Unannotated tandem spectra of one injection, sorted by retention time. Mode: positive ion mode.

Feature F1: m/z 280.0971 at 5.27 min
{149.0234, 100}
{179.0002, 75}
{113.0601, 43}
{118.9429, 36}
{160.9895, 32}
{136.9533, 29}
{57.0707, 17}
{150.0268, 9}
{90.9482, 7}
{226.8935, 6}
{180.0026, 5}
{72.9378, 4}
{230.8682, 3}
{208.8828, 3}
{114.0633, 3}
{177.0051, 3}
{148.9900, 3}
{89.9405, 3}
{197.0108, 2}
{55.9352, 2}
{116.9638, 2}
{89.0604, 2}
{130.9793, 2}

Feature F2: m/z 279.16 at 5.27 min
{179.0002, 100}
{149.0234, 90}
{160.9896, 45}
{113.0601, 38}
{118.9429, 18}
{136.9533, 14}
{150.0267, 9}
{180.0025, 6}
{81.0009, 5}
{109.0320, 5}
{226.8936, 4}
{177.0049, 4}
{90.9482, 4}
{230.8680, 3}
{197.0107, 3}
{114.0633, 3}
{161.9921, 3}
{72.9378, 3}
{208.8833, 3}
{89.9404, 2}
{116.9637, 2}
{158.9940, 2}
{131.9870, 2}
{148.9900, 2}
{176.9848, 2}
{277.1409, 2}

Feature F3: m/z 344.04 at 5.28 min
{98.9847, 100}
{174.9922, 38}
{89.0603, 15}
{133.0861, 11}
{176.9890, 7}
{251.0000, 5}
{252.9969, 3}
{177.1122, 2}

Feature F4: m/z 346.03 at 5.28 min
{98.9846, 100}
{174.9922, 31}
{89.0603, 15}
{176.9891, 12}
{133.0860, 10}
{252.9969, 3}
{250.9998, 3}

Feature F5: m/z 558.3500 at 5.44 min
{133.0860, 100}
{153.0910, 68}
{173.0595, 54}
{171.1379, 45}
{177.1122, 23}
{217.0862, 14}
{173.0444, 12}
{129.0547, 9}
{154.0943, 8}
{131.0704, 8}
{171.0655, 7}
{197.0806, 7}
{134.0892, 6}
{167.0702, 6}
{461.2345, 6}
{135.0806, 6}
{172.1414, 5}
{243.1213, 5}
{231.1221, 5}
{175.0966, 5}
{197.1164, 5}
{215.0904, 4}
{179.1065, 4}
{169.0856, 4}
{199.0962, 3}
{139.0755, 3}
{157.0862, 3}
{117.0914, 3}
{171.1014, 3}
{195.1220, 3}
{151.0753, 3}
{239.1268, 3}
{239.1482, 3}
{169.1007, 3}
{241.1430, 3}
{153.0545, 3}

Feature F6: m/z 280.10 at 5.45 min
{149.0233, 100}
{179.0001, 100}
{113.0600, 51}
{160.9895, 43}
{118.9428, 19}
{136.9532, 14}
{150.0266, 10}
{180.0024, 8}
{226.8933, 6}
{90.9482, 4}
{177.0050, 4}
{230.8681, 4}
{114.0634, 4}
{208.8831, 3}
{197.0107, 3}
{72.9378, 3}
{115.0756, 3}
{161.9920, 2}
{148.9898, 2}
{89.9405, 2}
{252.8835, 2}
{89.0602, 2}
{116.9637, 2}
{131.9870, 2}

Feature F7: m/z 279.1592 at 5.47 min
{149.0233, 100}
{179.0001, 94}
{113.0600, 53}
{118.9429, 46}
{160.9895, 44}
{136.9532, 37}
{57.0707, 17}
{150.0267, 9}
{90.9483, 7}
{81.0009, 6}
{180.0026, 6}
{109.0320, 6}
{226.8935, 5}
{177.0049, 5}
{72.9378, 4}
{208.8828, 4}
{197.0108, 3}
{230.8684, 3}
{89.9404, 3}
{114.0634, 3}
{148.9898, 3}
{116.9637, 3}
{158.9940, 2}
{116.9475, 2}
{130.9792, 2}
{107.9508, 2}
{131.9871, 2}
{161.9917, 2}
{55.9352, 2}
{132.9583, 2}
{176.9846, 2}

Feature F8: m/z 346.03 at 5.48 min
{98.9847, 100}
{174.9922, 29}
{89.0603, 15}
{176.9891, 12}
{133.0860, 9}
{252.9969, 3}
{251.0001, 3}

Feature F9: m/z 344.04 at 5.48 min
{98.9846, 100}
{174.9921, 38}
{89.0603, 13}
{133.0860, 9}
{176.9890, 8}
{250.9999, 5}
{252.9967, 3}

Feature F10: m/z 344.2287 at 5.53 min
{98.9847, 100}
{174.9922, 15}
{89.0603, 10}
{133.0861, 4}
{176.9891, 3}
{116.9950, 2}

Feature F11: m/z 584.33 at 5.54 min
{241.1069, 100}
{243.1227, 25}
{133.0860, 21}
{241.1426, 19}
{197.0809, 19}
{197.1171, 15}
{242.1102, 14}
{239.1278, 10}
{199.0966, 10}
{195.1016, 6}
{177.1123, 5}
{179.1066, 5}
{227.2004, 5}
{151.0753, 5}
{123.0806, 4}
{153.0910, 4}
{285.1356, 4}
{242.1463, 3}
{151.1113, 3}
{243.0882, 3}
{198.0845, 2}

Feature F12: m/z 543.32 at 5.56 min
{113.0600, 100}
{243.1225, 43}
{133.0860, 17}
{199.0964, 16}
{139.0753, 6}
{244.1258, 6}
{114.0633, 6}
{157.0859, 4}
{153.0909, 3}
{125.0961, 3}
{177.1124, 2}
{171.1019, 2}
{200.0997, 2}

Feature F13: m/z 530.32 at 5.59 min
{133.0860, 100}
{113.0601, 71}
{177.1124, 18}
{114.0634, 14}
{169.0861, 14}
{145.0860, 10}
{134.0893, 7}
{167.0704, 6}
{131.0704, 6}
{143.0703, 5}
{185.0807, 5}
{125.0597, 4}
{139.0754, 3}
{173.0594, 3}
{197.1172, 3}
{175.0961, 3}
{117.0913, 3}
{157.0863, 3}
{124.0809, 2}
{127.0755, 2}
{283.1761, 2}
{239.1496, 2}
{241.1442, 2}
{153.0909, 2}
{175.0751, 2}

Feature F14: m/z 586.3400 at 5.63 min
{243.1225, 100}
{133.0860, 62}
{241.1066, 43}
{199.0964, 37}
{241.1433, 25}
{139.0753, 17}
{197.1171, 15}
{177.1122, 14}
{153.0909, 13}
{244.1262, 12}
{157.0858, 11}
{173.0593, 10}
{242.1097, 9}
{197.0809, 9}
{179.1062, 8}
{227.2002, 7}
{125.0963, 7}
{200.1001, 6}
{242.1466, 6}
{171.1016, 5}
{151.1116, 4}
{131.0703, 4}
{171.1379, 4}
{181.0862, 3}
{287.1483, 3}
{123.0809, 3}
{151.0755, 3}
{198.1219, 2}

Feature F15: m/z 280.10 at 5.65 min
{179.0001, 100}
{149.0233, 94}
{113.0600, 68}
{160.9895, 44}
{118.9428, 19}
{136.9532, 16}
{150.0266, 9}
{180.0026, 7}
{226.8935, 6}
{114.0633, 4}
{90.9482, 4}
{177.0049, 4}
{230.8680, 4}
{208.8827, 4}
{197.0106, 4}
{115.0756, 3}
{161.9917, 3}
{89.9404, 3}
{72.9377, 3}
{116.9636, 3}
{131.9871, 2}
{252.8831, 2}
{148.9898, 2}
{176.9846, 2}

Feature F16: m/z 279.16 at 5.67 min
{179.0001, 100}
{149.0233, 78}
{113.0600, 60}
{160.9895, 44}
{118.9428, 18}
{136.9532, 13}
{150.0267, 8}
{180.0027, 6}
{177.0050, 5}
{226.8933, 4}
{114.0634, 4}
{109.0319, 4}
{277.1410, 4}
{81.0009, 4}
{90.9483, 3}
{197.0105, 3}
{230.8684, 3}
{161.9920, 3}
{72.9378, 2}
{208.8828, 2}
{158.9941, 2}
{116.9637, 2}
{131.9871, 2}
{89.9404, 2}

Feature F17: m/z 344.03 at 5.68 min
{98.9846, 100}
{89.0603, 16}
{174.9921, 14}
{133.0860, 7}
{176.9890, 3}
{116.9950, 2}

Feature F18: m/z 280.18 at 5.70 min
{179.0001, 100}
{149.0234, 67}
{113.0601, 58}
{160.9895, 44}
{118.9428, 20}
{136.9532, 16}
{180.0025, 7}
{150.0266, 7}
{226.8934, 5}
{114.0634, 4}
{90.9483, 4}
{177.0049, 4}
{197.0106, 4}
{161.9917, 3}
{208.8828, 3}
{230.8680, 3}
{115.0757, 2}
{116.9636, 2}
{131.9870, 2}
{72.9378, 2}

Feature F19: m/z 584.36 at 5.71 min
{243.1224, 100}
{133.0860, 33}
{199.0964, 33}
{241.1065, 17}
{241.1432, 14}
{197.1171, 10}
{177.1122, 8}
{153.0909, 6}
{239.1277, 6}
{197.0808, 5}
{125.0962, 4}
{171.1014, 4}
{179.1065, 3}
{287.1483, 3}
{242.1469, 3}
{145.0858, 3}
{227.2005, 3}
{242.1105, 2}
{195.1014, 2}
{181.0858, 2}

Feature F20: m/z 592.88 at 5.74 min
{133.0860, 100}
{285.0093, 99}
{355.0695, 48}
{299.0613, 41}
{591.2987, 36}
{239.0947, 33}
{177.1121, 25}
{286.0094, 22}
{356.0703, 20}
{167.0558, 14}
{418.9947, 13}
{344.9759, 11}
{268.9778, 11}
{300.0616, 10}
{287.0072, 10}
{145.0860, 9}
{303.0203, 8}
{357.0688, 7}
{134.0894, 7}
{240.0959, 7}
{419.9945, 6}
{131.0705, 6}
{149.0448, 5}
{221.0842, 5}
{173.0599, 5}
{175.0961, 5}
{225.0424, 4}
{301.0595, 4}
{225.1117, 4}
{359.0282, 3}
{481.2622, 3}
{221.1380, 3}
{373.0788, 3}
{283.1741, 3}
{167.0699, 3}
{146.0956, 3}

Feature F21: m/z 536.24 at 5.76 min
{299.0616, 100}
{113.0601, 46}
{167.0555, 29}
{300.0621, 27}
{344.9760, 20}
{133.0860, 16}
{301.0593, 13}
{149.0450, 12}
{415.0365, 12}
{359.0284, 12}
{239.0948, 10}
{239.1274, 10}
{281.0504, 8}
{345.9765, 7}
{223.0633, 6}
{225.0428, 6}
{416.0363, 4}
{177.1123, 4}
{360.0287, 4}
{195.1016, 4}
{346.9744, 3}
{168.0562, 3}
{417.0347, 3}
{114.0634, 3}
{495.8328, 3}

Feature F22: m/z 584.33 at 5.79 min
{241.1070, 100}
{243.1227, 83}
{199.0966, 35}
{133.0861, 28}
{197.0810, 26}
{241.1428, 21}
{197.1173, 16}
{242.1104, 14}
{239.1278, 10}
{153.0910, 8}
{151.0755, 7}
{177.1124, 7}
{179.1065, 5}
{171.1014, 5}
{125.0962, 5}
{123.0807, 5}
{227.2001, 4}
{195.1019, 4}
{198.0842, 3}
{151.1119, 3}
{242.1467, 3}
{240.1318, 2}
{133.0651, 2}
{285.1378, 2}
{181.0856, 2}
{287.1492, 2}

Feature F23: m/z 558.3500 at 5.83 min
{133.0860, 100}
{153.0910, 75}
{173.0597, 39}
{171.1379, 27}
{177.1122, 23}
{217.0863, 11}
{461.2351, 8}
{154.0943, 8}
{131.0703, 7}
{199.0962, 7}
{134.0892, 7}
{167.0704, 4}
{175.0965, 3}
{139.0756, 3}
{221.1385, 3}
{117.0917, 3}
{129.0548, 3}
{225.1119, 3}
{239.1270, 3}
{197.1170, 2}
{239.1481, 2}
{243.1223, 2}
{285.1106, 2}
{124.0812, 2}
{462.2415, 2}
{283.1173, 2}
{172.1412, 2}
{477.2063, 2}
{157.0858, 2}

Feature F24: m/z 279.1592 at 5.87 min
{113.0600, 100}
{179.0001, 78}
{149.0234, 70}
{118.9429, 41}
{160.9895, 37}
{136.9532, 29}
{57.0707, 11}
{114.0634, 7}
{150.0267, 6}
{90.9482, 5}
{180.0025, 5}
{81.0009, 4}
{109.0319, 4}
{177.0049, 3}
{226.8934, 3}
{69.0342, 3}
{72.9378, 3}
{197.0105, 2}
{161.9917, 2}
{89.9404, 2}
{230.8682, 2}
{208.8829, 2}
{131.9872, 2}
{116.9476, 2}

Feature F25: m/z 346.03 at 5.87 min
{98.9846, 100}
{174.9922, 11}
{89.0603, 10}
{176.9892, 4}
{133.0860, 4}
{116.9951, 2}

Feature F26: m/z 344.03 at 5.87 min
{98.9846, 100}
{174.9921, 38}
{89.0603, 14}
{133.0860, 10}
{176.9890, 7}
{251.0000, 5}
{252.9968, 3}
{177.1121, 2}

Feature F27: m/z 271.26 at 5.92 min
{209.1536, 100}
{255.1588, 91}
{237.1483, 16}
{210.1569, 15}
{256.1622, 15}
{153.0910, 13}
{191.1429, 9}
{71.0863, 8}
{57.0707, 6}
{85.1018, 5}
{271.2633, 5}
{103.0758, 4}
{238.1517, 3}
{69.0706, 3}
{109.1015, 3}
{83.0861, 3}
{194.9406, 3}
{89.0603, 2}
{163.1482, 2}
{229.2161, 2}
{219.1380, 2}
{123.1170, 2}
{212.9514, 2}
{97.1016, 2}

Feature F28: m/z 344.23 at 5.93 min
{98.9846, 100}
{174.9922, 37}
{89.0603, 18}
{133.0860, 13}
{176.9890, 7}
{250.9999, 5}
{252.9968, 3}
{177.1121, 2}

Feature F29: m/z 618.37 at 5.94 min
{133.0860, 100}
{169.0861, 34}
{177.1125, 24}
{173.0594, 15}
{143.0705, 12}
{167.0702, 11}
{185.0807, 11}
{239.1273, 8}
{134.0894, 7}
{139.0755, 7}
{131.0704, 7}
{537.2025, 7}
{241.1422, 7}
{521.2301, 6}
{175.0753, 6}
{616.1426, 5}
{225.1121, 5}
{197.1169, 5}
{536.2027, 5}
{539.1987, 4}
{229.1070, 4}
{179.1062, 4}
{153.0910, 4}
{383.1203, 4}
{157.0862, 4}
{175.0965, 3}
{149.0599, 3}
{151.1117, 3}
{195.1021, 3}
{285.1110, 3}
{141.0548, 3}
{129.0549, 3}
{170.0897, 3}
{239.1492, 3}
{185.0961, 2}

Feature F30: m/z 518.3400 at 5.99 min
{299.0615, 100}
{133.0860, 91}
{167.0556, 28}
{175.0755, 27}
{344.9760, 26}
{300.0620, 24}
{177.1121, 24}
{113.0601, 16}
{173.0596, 15}
{147.1016, 14}
{149.0448, 12}
{359.0273, 9}
{239.0948, 9}
{345.9773, 8}
{219.1025, 7}
{281.0500, 7}
{225.0430, 6}
{131.0704, 5}
{124.0807, 5}
{117.0915, 5}
{283.0302, 4}
{134.0894, 4}
{217.0860, 4}
{176.0785, 3}
{223.0631, 3}
{360.0275, 3}
{168.0561, 3}
{221.1375, 3}
{181.0861, 3}
{201.0910, 3}
{503.2873, 3}
{415.0351, 3}
{146.0939, 3}
{175.0964, 2}
{153.0909, 2}
{155.0991, 2}

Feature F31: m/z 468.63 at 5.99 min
{133.0860, 100}
{153.0910, 55}
{113.0601, 18}
{177.1121, 15}
{131.0704, 4}
{171.1379, 4}
{101.0601, 4}
{109.0653, 4}
{102.0681, 3}
{115.0392, 3}
{145.0862, 2}
{221.1375, 2}
{134.0892, 2}

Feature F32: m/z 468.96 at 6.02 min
{133.0860, 100}
{153.0910, 56}
{177.1122, 15}
{113.0601, 12}
{134.0894, 5}
{115.0392, 4}
{131.0704, 4}
{154.0946, 4}
{109.0650, 4}
{102.0680, 3}
{171.1382, 2}
{221.1375, 2}
{101.0603, 2}
{145.0860, 2}

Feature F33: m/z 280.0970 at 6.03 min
{179.0001, 100}
{149.0234, 89}
{118.9429, 53}
{160.9895, 47}
{136.9533, 41}
{113.0601, 29}
{57.0707, 15}
{150.0267, 9}
{90.9483, 8}
{180.0026, 7}
{226.8935, 5}
{177.0050, 4}
{72.9378, 4}
{197.0109, 3}
{161.9918, 3}
{230.8681, 3}
{208.8829, 3}
{115.0757, 3}
{148.9898, 3}
{89.9405, 3}
{116.9636, 3}
{131.9871, 3}
{55.9352, 3}
{107.9509, 2}
{116.9476, 2}
{130.9792, 2}
{158.9944, 2}

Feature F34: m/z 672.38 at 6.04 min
{241.1070, 100}
{243.1227, 65}
{199.0965, 22}
{197.0809, 20}
{241.1426, 17}
{242.1103, 14}
{197.1173, 11}
{239.1278, 9}
{151.0754, 6}
{177.1124, 6}
{179.1066, 5}
{153.0912, 5}
{227.2008, 4}
{171.1016, 3}
{151.1116, 3}
{195.1016, 3}
{285.1360, 3}
{181.0856, 2}
{198.0838, 2}
{242.1459, 2}
{361.0260, 2}

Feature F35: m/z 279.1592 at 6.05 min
{149.0234, 100}
{179.0002, 81}
{118.9429, 42}
{160.9895, 36}
{136.9533, 30}
{113.0601, 24}
{57.0708, 18}
{150.0267, 9}
{90.9483, 6}
{109.0320, 5}
{180.0027, 5}
{81.0008, 5}
{226.8933, 5}
{72.9378, 4}
{177.0048, 3}
{277.1408, 3}
{208.8830, 3}
{230.8681, 3}
{197.0107, 3}
{116.9637, 3}
{148.9911, 2}
{89.9404, 2}
{55.9353, 2}
{107.9508, 2}
{176.9846, 2}
{161.9920, 2}
{131.9872, 2}

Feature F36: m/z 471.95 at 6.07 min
{133.0860, 100}
{153.0910, 64}
{177.1122, 13}
{134.0895, 7}
{154.0943, 7}
{113.0599, 7}
{102.0681, 5}
{175.0760, 4}
{109.0652, 4}
{101.0602, 3}
{131.0703, 3}
{173.0597, 3}
{117.0915, 2}
{145.0860, 2}

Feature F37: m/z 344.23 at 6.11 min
{98.9846, 100}
{174.9922, 37}
{89.0603, 13}
{133.0860, 9}
{176.9891, 8}
{250.9999, 5}
{252.9968, 3}

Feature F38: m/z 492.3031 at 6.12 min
{133.0860, 100}
{239.1277, 26}
{113.0600, 20}
{177.1122, 18}
{102.0682, 13}
{195.1018, 11}
{145.0859, 10}
{134.0894, 7}
{124.0807, 7}
{131.0704, 6}
{103.0759, 5}
{105.0341, 4}
{177.0906, 3}
{239.1487, 3}
{117.0912, 3}
{103.0393, 3}
{167.0705, 3}
{481.2606, 2}
{106.0524, 2}
{146.0944, 2}

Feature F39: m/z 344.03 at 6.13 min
{98.9846, 100}
{174.9921, 38}
{89.0603, 11}
{133.0860, 8}
{176.9890, 8}
{250.9999, 5}
{252.9969, 3}

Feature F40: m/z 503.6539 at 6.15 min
{113.0600, 100}
{133.0859, 57}
{114.0633, 32}
{177.1124, 10}
{134.0892, 5}
{124.0807, 5}
{145.0861, 4}
{131.0702, 4}
{115.0757, 3}
{115.0644, 3}
{117.0912, 2}
{157.0861, 2}

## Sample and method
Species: Theonella swinhoei
Acquired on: Q Exactive
Study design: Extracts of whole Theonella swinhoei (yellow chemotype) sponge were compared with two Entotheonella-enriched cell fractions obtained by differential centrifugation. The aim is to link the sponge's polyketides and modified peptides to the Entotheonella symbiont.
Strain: yellow chemotype
Material: whole sponge
Dataset: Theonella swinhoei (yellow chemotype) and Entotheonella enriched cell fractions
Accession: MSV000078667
